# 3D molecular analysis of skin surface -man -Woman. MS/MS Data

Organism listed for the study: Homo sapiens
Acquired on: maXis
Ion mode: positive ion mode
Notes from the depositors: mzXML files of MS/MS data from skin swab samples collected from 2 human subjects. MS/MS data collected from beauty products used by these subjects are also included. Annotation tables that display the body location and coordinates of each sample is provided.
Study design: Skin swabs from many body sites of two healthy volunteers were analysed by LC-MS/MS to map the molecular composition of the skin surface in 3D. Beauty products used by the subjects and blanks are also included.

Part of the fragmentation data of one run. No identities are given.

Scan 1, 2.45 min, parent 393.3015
101.940	66
149.022	71
272.988	68
277.155	73
297.270	71
299.990	100
323.671	71
330.957	76
336.066	71
357.182	71

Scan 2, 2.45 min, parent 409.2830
109.030	87
146.988	83
154.091	85
181.125	74
213.112	72
250.079	72
268.083	74
279.107	78
379.931	80
390.124	100

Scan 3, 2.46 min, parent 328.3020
115.032	72
154.096	91
210.004	84
224.010	69
228.109	81
228.160	69
239.074	100
248.989	69
258.980	72
268.124	83

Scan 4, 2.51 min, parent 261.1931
124.074	75
125.020	70
186.928	100
192.030	65
201.031	70
202.127	98
223.995	67
243.028	56
251.090	86
257.244	67

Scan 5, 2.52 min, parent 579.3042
161.055	76
278.018	83
279.829	81
289.978	94
302.051	73
325.194	79
424.438	100
481.284	86
496.581	75
554.583	78

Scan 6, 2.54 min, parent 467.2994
181.055	100
198.004	64
225.777	75
238.831	70
290.167	67
315.010	80
325.237	62
340.193	56
365.203	56
427.880	73

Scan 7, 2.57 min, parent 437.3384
102.107	83
140.071	81
181.050	89
231.139	78
262.946	76
323.227	80
325.190	100
351.146	76
357.352	83
372.079	81

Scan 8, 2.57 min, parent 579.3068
221.131	100
265.135	83
269.116	89
325.040	100
338.829	78
351.139	87
366.051	93
409.084	87
446.139	83
562.086	89

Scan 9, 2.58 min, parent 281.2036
130.076	62
179.069	73
181.101	63
205.088	73
223.106	68
242.086	100
245.036	65
259.070	100
267.197	67
279.123	68

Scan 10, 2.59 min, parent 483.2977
102.951	63
133.058	61
282.086	86
315.121	100
325.065	80
392.147	79
400.995	60
425.090	63
435.100	63
445.836	77

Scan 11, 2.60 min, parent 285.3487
117.094	32
121.069	27
151.002	26
159.136	31
169.122	29
191.105	31
198.007	34
198.150	28
223.061	29
283.152	100

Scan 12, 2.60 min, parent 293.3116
140.107	45
160.131	100
161.133	36
205.026	34
221.095	40
221.877	43
250.076	29
256.039	26
273.218	29
291.073	25
